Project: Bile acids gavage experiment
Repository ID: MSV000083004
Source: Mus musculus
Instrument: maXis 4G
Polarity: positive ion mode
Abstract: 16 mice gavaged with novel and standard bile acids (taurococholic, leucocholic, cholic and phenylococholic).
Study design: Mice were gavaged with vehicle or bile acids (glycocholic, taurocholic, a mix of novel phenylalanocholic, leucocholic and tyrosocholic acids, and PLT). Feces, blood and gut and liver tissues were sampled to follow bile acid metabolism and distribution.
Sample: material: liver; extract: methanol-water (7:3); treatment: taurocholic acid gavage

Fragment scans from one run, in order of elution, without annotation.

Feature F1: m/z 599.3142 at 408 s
97.104 = 12, 98.989 = 12, 104.110 = 12, 122.062 = 7, 140.073 = 12, 155.014 = 12, 173.021 = 13, 184.076 = 64, 207.140 = 8, 215.178 = 7, 265.247 = 18, 339.288 = 100, 340.289 = 24, 473.274 = 7

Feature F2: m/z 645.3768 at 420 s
122.062 = 13, 140.072 = 11, 152.076 = 11, 170.083 = 11, 188.093 = 50, 206.103 = 15, 220.037 = 19, 283.016 = 24, 341.303 = 100, 342.304 = 20, 463.212 = 13, 542.319 = 12, 560.333 = 20, 561.342 = 8

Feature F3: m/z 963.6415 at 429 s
135.005 = 2, 198.050 = 3, 310.301 = 3, 341.304 = 33, 342.306 = 8, 344.314 = 3, 421.271 = 9, 464.310 = 16, 465.317 = 4, 482.218 = 3, 482.322 = 100, 483.322 = 21, 484.324 = 4, 518.322 = 3

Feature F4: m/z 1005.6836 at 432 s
104.111 = 14, 105.114 = 3, 184.074 = 4, 524.276 = 2, 524.370 = 100, 525.371 = 34, 526.382 = 5, 546.354 = 20, 547.353 = 8

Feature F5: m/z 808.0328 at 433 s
104.112 = 15, 184.073 = 12, 487.276 = 7, 524.370 = 3, 546.350 = 100, 547.355 = 26, 548.354 = 5

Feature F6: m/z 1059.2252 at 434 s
105.115 = 4, 524.372 = 66, 525.374 = 15, 526.376 = 8, 546.350 = 100, 547.355 = 23, 548.379 = 4, 841.491 = 5, 1047.737 = 23, 1048.745 = 20, 1049.736 = 9

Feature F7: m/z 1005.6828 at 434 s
104.110 = 8, 105.119 = 3, 184.074 = 3, 313.263 = 2, 506.364 = 4, 524.368 = 100, 525.314 = 2, 525.373 = 27, 526.372 = 7, 546.348 = 21, 547.348 = 8, 548.367 = 2

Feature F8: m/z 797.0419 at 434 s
104.112 = 14, 105.102 = 2, 184.074 = 10, 487.278 = 13, 522.360 = 2, 524.290 = 2, 524.371 = 64, 525.374 = 19, 546.352 = 100, 547.294 = 4, 547.355 = 26, 548.361 = 5, 549.357 = 3, 628.486 = 3

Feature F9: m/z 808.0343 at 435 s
104.111 = 18, 184.073 = 35, 185.083 = 3, 487.277 = 14, 488.292 = 2, 524.371 = 5, 525.364 = 3, 546.274 = 4, 546.350 = 100, 547.356 = 24, 548.358 = 8

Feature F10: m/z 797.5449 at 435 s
104.109 = 45, 131.079 = 5, 147.083 = 5, 184.075 = 28, 225.073 = 5, 487.274 = 10, 524.369 = 50, 525.369 = 9, 546.351 = 100, 547.353 = 14, 547.392 = 15, 548.350 = 10, 695.303 = 5, 795.588 = 6

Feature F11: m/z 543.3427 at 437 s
104.111 = 42, 146.984 = 8, 341.305 = 6, 487.278 = 100, 488.279 = 11

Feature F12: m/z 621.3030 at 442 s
155.013 = 24, 173.025 = 11, 176.993 = 15, 184.073 = 23, 195.001 = 12, 203.055 = 21, 265.007 = 47, 283.018 = 93, 341.302 = 100, 342.311 = 42, 443.248 = 37, 455.985 = 16, 477.991 = 14, 540.006 = 22

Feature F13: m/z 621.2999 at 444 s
155.010 = 8, 173.021 = 7, 265.007 = 13, 283.019 = 83, 311.943 = 8, 341.302 = 100, 342.307 = 30, 361.277 = 7, 393.965 = 6, 443.251 = 27, 444.258 = 10, 461.260 = 28, 477.985 = 9, 540.003 = 29

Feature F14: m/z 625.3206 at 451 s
176.993 = 11, 184.072 = 10, 195.000 = 9, 265.009 = 33, 283.017 = 100, 284.030 = 11, 341.305 = 76, 342.310 = 20, 443.253 = 38, 444.257 = 13, 461.262 = 28, 622.031 = 55, 623.029 = 29, 623.322 = 67

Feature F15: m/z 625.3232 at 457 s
176.995 = 18, 184.071 = 22, 203.050 = 18, 265.010 = 43, 283.017 = 89, 284.018 = 15, 341.302 = 92, 443.252 = 29, 444.248 = 30, 461.262 = 24, 540.007 = 18, 622.027 = 83, 623.041 = 27, 623.313 = 100

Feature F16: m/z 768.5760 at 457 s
122.109 = 7, 123.046 = 6, 137.137 = 10, 184.073 = 100, 184.957 = 6, 204.088 = 5, 238.050 = 5, 260.947 = 5, 268.929 = 6, 351.247 = 16, 437.195 = 11, 599.500 = 7, 630.501 = 5

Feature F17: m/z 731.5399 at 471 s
184.074 = 42, 377.265 = 100, 378.267 = 21, 379.268 = 3

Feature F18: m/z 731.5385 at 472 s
184.074 = 36, 377.264 = 100, 378.267 = 22, 379.270 = 3

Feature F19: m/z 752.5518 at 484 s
97.070 = 6, 146.983 = 42, 181.087 = 6, 184.075 = 100, 203.182 = 10, 239.238 = 7, 334.276 = 7, 361.278 = 11, 362.269 = 9, 374.266 = 7, 407.340 = 6, 551.504 = 7, 573.485 = 16, 697.476 = 13

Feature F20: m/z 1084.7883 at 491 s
697.477 = 6, 698.478 = 3, 754.538 = 2, 756.550 = 100, 757.553 = 45, 758.558 = 10

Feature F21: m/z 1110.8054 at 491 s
723.493 = 7, 724.498 = 3, 778.531 = 3, 779.538 = 2, 780.554 = 2, 782.566 = 100, 783.569 = 45, 784.573 = 10, 785.581 = 3

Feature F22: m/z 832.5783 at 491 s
86.101 = 6, 146.984 = 49, 184.075 = 100, 207.993 = 7, 627.520 = 8, 645.469 = 5, 646.486 = 7, 649.517 = 43, 650.519 = 16, 651.519 = 6, 651.573 = 7, 773.513 = 28, 774.520 = 17, 832.577 = 50

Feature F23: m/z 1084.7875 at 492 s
573.478 = 2, 697.478 = 8, 698.477 = 6, 753.574 = 3, 756.549 = 100, 757.554 = 41, 758.553 = 12, 759.561 = 2

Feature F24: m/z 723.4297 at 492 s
184.073 = 18, 373.209 = 100, 374.213 = 17, 375.228 = 2, 394.292 = 6, 395.317 = 2, 542.497 = 5, 666.479 = 10

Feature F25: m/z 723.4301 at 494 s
120.971 = 6, 146.985 = 11, 157.077 = 5, 164.009 = 11, 184.074 = 54, 195.114 = 5, 373.209 = 100, 374.216 = 29, 375.211 = 8, 394.285 = 6, 542.484 = 17, 543.489 = 8, 666.480 = 12, 681.491 = 7

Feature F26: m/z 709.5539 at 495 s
184.072 = 57, 185.075 = 9, 186.079 = 11, 215.016 = 7, 351.142 = 7, 351.225 = 23, 352.228 = 7, 353.265 = 100, 354.270 = 24, 373.206 = 8, 375.215 = 8, 379.279 = 83, 380.282 = 21, 381.283 = 8

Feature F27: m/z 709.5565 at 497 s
115.086 = 9, 145.121 = 7, 180.085 = 7, 184.076 = 48, 185.070 = 11, 338.020 = 8, 349.212 = 20, 351.223 = 19, 352.231 = 10, 353.262 = 100, 354.268 = 26, 379.279 = 86, 380.280 = 30, 381.292 = 13

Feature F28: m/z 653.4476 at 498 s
109.082 = 5, 159.073 = 4, 184.073 = 10, 189.014 = 5, 214.142 = 4, 261.122 = 4, 295.114 = 7, 297.143 = 7, 297.183 = 4, 325.201 = 4, 349.208 = 100, 350.219 = 28, 359.196 = 4, 373.207 = 4

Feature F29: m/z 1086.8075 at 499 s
138.105 = 5, 433.259 = 6, 573.481 = 5, 599.499 = 6, 691.120 = 5, 723.472 = 16, 724.489 = 7, 756.492 = 9, 756.548 = 70, 757.566 = 31, 758.562 = 11, 782.567 = 100, 783.563 = 28, 784.586 = 8

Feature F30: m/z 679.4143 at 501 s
184.079 = 9, 256.939 = 4, 313.272 = 7, 321.243 = 8, 323.103 = 4, 323.148 = 11, 325.210 = 100, 326.210 = 13, 349.211 = 6, 350.224 = 4, 373.214 = 11, 374.219 = 4, 379.280 = 9, 679.419 = 84

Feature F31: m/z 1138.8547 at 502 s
723.492 = 6, 724.501 = 3, 779.548 = 3, 780.542 = 4, 782.566 = 100, 783.570 = 49, 784.573 = 12, 785.581 = 3, 808.576 = 3, 832.583 = 2

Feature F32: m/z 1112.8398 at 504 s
146.985 = 4, 697.485 = 4, 698.488 = 4, 724.496 = 2, 753.578 = 2, 754.539 = 4, 756.548 = 100, 757.554 = 39, 758.554 = 11, 782.570 = 39, 783.561 = 16, 784.569 = 6, 785.565 = 2

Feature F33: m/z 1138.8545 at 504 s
723.489 = 9, 725.516 = 4, 756.538 = 3, 778.549 = 4, 780.554 = 4, 781.569 = 3, 782.564 = 100, 783.566 = 57, 784.571 = 11, 805.564 = 2, 808.593 = 3, 832.578 = 3, 833.590 = 3, 1135.828 = 3

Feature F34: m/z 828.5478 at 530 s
146.985 = 99, 184.075 = 100, 643.470 = 41, 645.489 = 79, 646.491 = 26, 647.493 = 19, 649.519 = 90, 767.460 = 27, 768.467 = 22, 769.476 = 77, 770.484 = 45, 773.512 = 56, 826.554 = 25, 828.549 = 91

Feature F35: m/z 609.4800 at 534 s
101.061 = 6, 121.104 = 5, 177.166 = 6, 184.075 = 15, 193.115 = 6, 237.106 = 9, 263.116 = 5, 279.082 = 5, 311.070 = 5, 327.225 = 100, 328.225 = 20

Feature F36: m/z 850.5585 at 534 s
140.072 = 5, 146.985 = 10, 184.074 = 100, 191.128 = 9, 193.084 = 4, 205.141 = 6, 221.075 = 4, 575.499 = 4, 577.517 = 4, 600.510 = 4, 669.605 = 4, 723.491 = 4, 782.556 = 18, 808.010 = 5

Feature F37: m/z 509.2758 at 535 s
95.093 = 6, 135.006 = 11, 163.155 = 6, 167.068 = 7, 184.073 = 9, 205.046 = 5, 249.101 = 5, 256.258 = 8, 283.259 = 14, 295.148 = 9, 453.215 = 17, 454.217 = 7, 509.276 = 100

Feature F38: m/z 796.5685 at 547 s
133.091 = 4, 145.126 = 6, 180.062 = 4, 184.074 = 100, 185.079 = 7, 203.177 = 5, 219.794 = 5, 257.133 = 5, 277.201 = 5, 651.547 = 6, 655.555 = 9, 793.558 = 5, 793.609 = 5, 794.623 = 7

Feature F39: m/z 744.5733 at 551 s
109.101 = 7, 130.094 = 4, 133.086 = 4, 146.981 = 9, 147.103 = 6, 175.130 = 5, 177.120 = 5, 184.073 = 100, 185.077 = 12, 315.910 = 4, 601.510 = 13, 602.511 = 8, 603.529 = 8, 604.525 = 8

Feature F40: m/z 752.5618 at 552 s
146.984 = 38, 147.103 = 6, 164.996 = 4, 184.073 = 100, 185.077 = 5, 201.166 = 5, 203.177 = 4, 361.270 = 20, 386.238 = 4, 417.235 = 4, 551.507 = 6, 573.483 = 18, 691.427 = 4, 697.474 = 15

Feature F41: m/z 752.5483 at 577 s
107.092 = 10, 133.086 = 12, 146.984 = 100, 164.008 = 20, 184.073 = 62, 185.074 = 10, 213.108 = 14, 361.278 = 28, 365.183 = 9, 392.290 = 10, 456.051 = 10, 551.496 = 14, 573.479 = 18, 697.484 = 23

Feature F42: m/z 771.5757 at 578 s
89.062 = 14, 147.112 = 5, 164.008 = 5, 177.116 = 12, 184.075 = 100, 186.078 = 5, 295.191 = 5, 309.163 = 6, 311.144 = 6, 627.521 = 5, 628.544 = 4, 629.539 = 14, 768.594 = 6, 769.582 = 5

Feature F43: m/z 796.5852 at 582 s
145.103 = 7, 146.983 = 6, 184.073 = 100, 185.081 = 5, 191.129 = 5, 221.114 = 6, 335.145 = 6, 337.122 = 9, 337.161 = 6, 347.176 = 11, 403.240 = 17, 459.303 = 8, 655.557 = 15, 782.557 = 6

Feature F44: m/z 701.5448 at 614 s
119.090 = 4, 123.052 = 4, 135.118 = 4, 184.070 = 8, 226.952 = 10, 333.202 = 100, 334.203 = 21, 335.217 = 39, 336.224 = 6, 339.286 = 9, 369.358 = 7, 370.353 = 3, 699.540 = 5, 701.545 = 47

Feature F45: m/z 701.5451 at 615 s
119.088 = 5, 135.005 = 4, 161.135 = 5, 184.075 = 13, 226.945 = 4, 277.213 = 4, 333.202 = 100, 334.204 = 13, 335.215 = 48, 336.220 = 5, 339.285 = 5, 369.350 = 11, 370.355 = 7, 701.541 = 32

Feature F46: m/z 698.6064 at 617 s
107.088 = 9, 147.116 = 16, 161.131 = 8, 209.071 = 8, 215.180 = 5, 265.180 = 8, 295.168 = 6, 311.287 = 7, 333.199 = 100, 334.203 = 16, 335.215 = 8, 339.292 = 6, 369.349 = 50, 370.352 = 22

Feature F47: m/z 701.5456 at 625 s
226.953 = 3, 333.202 = 100, 334.205 = 19, 335.217 = 16, 339.287 = 2, 369.349 = 3, 370.351 = 3, 701.545 = 35

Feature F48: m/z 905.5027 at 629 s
158.968 = 16, 216.137 = 5, 226.952 = 100, 284.995 = 6, 291.896 = 5, 296.988 = 4, 326.059 = 5, 383.169 = 5, 559.500 = 5, 613.495 = 5, 701.546 = 11, 704.547 = 5, 901.714 = 5, 903.579 = 5

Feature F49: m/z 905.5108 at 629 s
90.982 = 11, 92.987 = 6, 146.098 = 5, 158.966 = 51, 179.066 = 6, 226.953 = 100, 319.154 = 6, 365.159 = 6, 365.298 = 8, 541.286 = 6, 650.508 = 6, 701.546 = 14, 702.557 = 7, 834.483 = 6

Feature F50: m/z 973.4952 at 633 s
158.964 = 10, 226.953 = 100, 227.961 = 7, 228.970 = 6, 293.137 = 6, 294.938 = 14, 295.114 = 9, 295.149 = 20, 311.152 = 5, 377.163 = 6, 446.341 = 5, 701.553 = 11, 702.543 = 7, 704.587 = 9

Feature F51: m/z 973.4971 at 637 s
101.065 = 5, 158.964 = 15, 226.953 = 100, 232.907 = 7, 293.140 = 6, 293.215 = 4, 294.937 = 13, 295.152 = 16, 311.147 = 5, 498.909 = 9, 597.279 = 4, 701.541 = 4, 702.554 = 8, 703.568 = 10

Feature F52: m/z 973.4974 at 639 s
158.967 = 8, 216.927 = 8, 226.953 = 100, 232.909 = 6, 233.111 = 5, 272.942 = 5, 291.114 = 8, 293.170 = 5, 294.932 = 16, 295.145 = 11, 296.145 = 6, 333.210 = 7, 701.545 = 11, 702.561 = 10

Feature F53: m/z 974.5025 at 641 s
95.094 = 5, 147.100 = 4, 226.951 = 100, 293.131 = 7, 294.934 = 15, 295.145 = 15, 296.143 = 5, 297.155 = 6, 407.202 = 5, 412.222 = 5, 456.840 = 5, 701.542 = 12, 703.552 = 5, 783.569 = 4

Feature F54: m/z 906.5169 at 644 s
90.983 = 7, 99.087 = 3, 158.967 = 28, 160.974 = 3, 216.922 = 11, 226.951 = 100, 227.958 = 6, 267.992 = 3, 437.062 = 4, 467.280 = 3, 701.544 = 6, 703.463 = 3, 703.564 = 3, 903.673 = 4

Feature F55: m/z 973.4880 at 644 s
97.068 = 7, 158.966 = 14, 164.919 = 8, 226.951 = 100, 293.132 = 7, 294.936 = 21, 295.152 = 16, 297.130 = 8, 312.254 = 6, 409.225 = 8, 474.939 = 7, 701.526 = 6, 702.551 = 8, 703.570 = 11

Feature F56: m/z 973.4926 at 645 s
139.074 = 6, 140.074 = 8, 158.964 = 14, 226.953 = 100, 267.113 = 7, 293.141 = 15, 294.933 = 17, 295.115 = 7, 295.153 = 28, 701.535 = 8, 702.544 = 8, 702.984 = 6, 703.518 = 9, 703.558 = 9

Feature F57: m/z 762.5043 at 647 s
158.969 = 6, 176.067 = 6, 184.075 = 100, 185.077 = 16, 218.926 = 6, 226.953 = 25, 253.105 = 9, 325.124 = 6, 333.202 = 8, 335.221 = 10, 368.181 = 6, 630.528 = 8, 701.544 = 13, 760.596 = 6

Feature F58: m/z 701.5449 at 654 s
149.135 = 3, 333.202 = 100, 334.205 = 20, 335.217 = 67, 336.221 = 10, 369.351 = 7, 701.543 = 40

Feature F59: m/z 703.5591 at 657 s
161.139 = 2, 333.202 = 100, 334.205 = 22, 335.217 = 88, 336.221 = 15, 369.342 = 3, 701.543 = 43, 703.559 = 67

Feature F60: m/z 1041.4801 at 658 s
137.061 = 10, 158.963 = 6, 226.952 = 100, 308.977 = 7, 359.154 = 6, 362.884 = 9, 362.926 = 18, 365.152 = 5, 379.189 = 6, 550.266 = 5, 704.563 = 5, 830.571 = 6, 836.599 = 5

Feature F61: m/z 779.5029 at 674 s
125.002 = 7, 146.985 = 25, 164.081 = 7, 177.093 = 8, 184.040 = 7, 184.073 = 100, 226.946 = 8, 303.220 = 7, 411.185 = 7, 526.316 = 7, 599.506 = 9, 643.526 = 49, 644.517 = 10, 721.471 = 8

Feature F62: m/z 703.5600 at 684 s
191.067 = 2, 221.117 = 2, 226.951 = 5, 251.121 = 2, 333.160 = 2, 333.200 = 30, 334.202 = 6, 335.217 = 100, 336.221 = 18, 337.223 = 2, 701.546 = 12, 703.563 = 63

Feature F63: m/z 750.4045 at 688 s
193.138 = 8, 209.133 = 7, 227.010 = 11, 285.202 = 7, 383.298 = 7, 569.612 = 8, 617.670 = 15, 618.685 = 7, 693.616 = 9, 709.553 = 100, 710.565 = 38, 711.555 = 49, 712.564 = 14, 713.570 = 7

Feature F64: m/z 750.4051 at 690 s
138.100 = 7, 139.114 = 6, 149.019 = 7, 163.045 = 6, 164.043 = 7, 193.142 = 11, 195.151 = 7, 271.053 = 6, 446.417 = 7, 709.576 = 100, 710.573 = 34, 710.626 = 8, 711.574 = 35, 712.578 = 14

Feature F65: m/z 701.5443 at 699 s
195.165 = 4, 221.187 = 2, 227.027 = 10, 245.156 = 2, 267.207 = 3, 333.311 = 100, 334.315 = 21, 335.328 = 34, 336.334 = 5, 395.308 = 2

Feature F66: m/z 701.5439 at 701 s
135.043 = 2, 159.020 = 4, 176.118 = 2, 201.234 = 2, 223.179 = 2, 227.028 = 4, 293.221 = 2, 333.311 = 100, 334.314 = 31, 335.327 = 38, 336.335 = 7, 399.324 = 3, 699.863 = 3

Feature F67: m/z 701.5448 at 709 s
227.019 = 2, 333.310 = 100, 334.312 = 15, 335.320 = 8

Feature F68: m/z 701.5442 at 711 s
333.310 = 100, 334.316 = 17, 335.323 = 6

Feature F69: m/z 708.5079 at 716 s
439.342 = 18, 440.356 = 6, 495.426 = 54, 496.431 = 26, 551.507 = 100, 552.509 = 38, 607.536 = 8, 607.587 = 77, 608.591 = 35, 609.596 = 7, 639.709 = 10, 663.666 = 47, 664.673 = 35, 665.676 = 5

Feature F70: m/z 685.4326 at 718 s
685.655 = 100

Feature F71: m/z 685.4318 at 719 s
496.428 = 100

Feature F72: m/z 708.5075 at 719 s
439.351 = 8, 495.425 = 42, 496.427 = 17, 497.423 = 4, 551.504 = 87, 552.503 = 27, 553.505 = 6, 607.585 = 100, 608.591 = 44, 609.594 = 8, 610.591 = 2, 663.669 = 73, 664.673 = 42, 665.671 = 10

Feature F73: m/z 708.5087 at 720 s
439.346 = 9, 440.343 = 3, 495.425 = 66, 496.425 = 23, 497.429 = 5, 551.505 = 100, 552.510 = 35, 553.509 = 6, 607.586 = 84, 608.587 = 31, 609.589 = 11, 663.666 = 34, 664.670 = 23, 665.676 = 4

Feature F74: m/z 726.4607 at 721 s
685.655 = 100, 686.659 = 45, 687.661 = 12

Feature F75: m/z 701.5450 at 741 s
147.170 = 2, 227.025 = 3, 333.309 = 100, 334.313 = 15, 335.323 = 5

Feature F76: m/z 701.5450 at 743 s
227.026 = 4, 315.298 = 2, 333.309 = 100, 334.313 = 20, 335.319 = 7

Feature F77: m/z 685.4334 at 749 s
135.124 = 19, 264.176 = 18, 311.241 = 24, 317.330 = 29, 319.283 = 18, 328.247 = 19, 335.294 = 23, 385.312 = 18, 389.359 = 19, 395.340 = 21, 405.447 = 18, 615.681 = 100, 616.705 = 71, 616.756 = 23

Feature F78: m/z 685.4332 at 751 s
134.034 = 23, 179.132 = 37, 195.167 = 30, 253.187 = 25, 308.249 = 24, 315.298 = 35, 317.309 = 51, 337.261 = 34, 381.307 = 24, 615.695 = 100, 616.696 = 71, 641.814 = 30, 683.762 = 26, 683.811 = 25

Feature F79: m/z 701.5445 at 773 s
119.053 = 5, 124.104 = 3, 195.161 = 6, 227.025 = 6, 315.294 = 23, 319.290 = 3, 323.246 = 3, 333.309 = 100, 334.310 = 18, 335.324 = 14, 395.324 = 3, 683.754 = 8, 684.751 = 5, 699.856 = 3

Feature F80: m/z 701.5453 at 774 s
147.168 = 6, 227.036 = 8, 233.187 = 4, 239.206 = 4, 315.293 = 45, 316.296 = 7, 333.254 = 4, 333.308 = 100, 334.310 = 17, 335.322 = 5, 355.177 = 3, 683.750 = 5, 684.756 = 5, 685.781 = 3

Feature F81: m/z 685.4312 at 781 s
123.090 = 18, 159.013 = 16, 164.206 = 15, 173.037 = 15, 207.153 = 18, 231.178 = 15, 237.190 = 50, 251.211 = 32, 263.183 = 18, 315.294 = 29, 317.305 = 100, 318.312 = 39, 616.773 = 17, 683.751 = 33

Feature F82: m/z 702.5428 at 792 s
111.118 = 3, 140.155 = 3, 165.065 = 3, 184.074 = 100, 185.079 = 3, 211.101 = 3, 226.951 = 3, 313.263 = 4, 333.202 = 13, 339.291 = 19, 340.292 = 6, 364.269 = 6, 563.524 = 7, 702.543 = 7

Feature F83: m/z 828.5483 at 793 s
86.101 = 19, 146.983 = 69, 184.075 = 100, 337.264 = 8, 595.290 = 9, 645.481 = 36, 646.491 = 45, 647.495 = 28, 648.506 = 19, 649.505 = 10, 769.468 = 27, 770.475 = 16, 771.504 = 17, 828.548 = 50

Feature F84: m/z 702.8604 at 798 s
90.981 = 5, 158.965 = 14, 184.076 = 16, 200.953 = 4, 226.951 = 100, 227.959 = 4, 228.956 = 7, 294.942 = 5, 336.920 = 2, 339.282 = 3, 362.926 = 15, 430.908 = 6, 436.870 = 4

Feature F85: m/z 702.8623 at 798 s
158.967 = 16, 184.073 = 18, 200.950 = 3, 226.950 = 100, 227.953 = 2, 228.954 = 2, 294.863 = 2, 362.924 = 10, 430.917 = 7

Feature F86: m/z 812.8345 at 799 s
146.988 = 20, 158.965 = 35, 184.074 = 100, 200.952 = 39, 226.951 = 27, 270.984 = 9, 306.894 = 8, 336.923 = 35, 404.900 = 19, 430.924 = 8, 472.901 = 11, 626.532 = 6, 809.556 = 8, 810.570 = 7
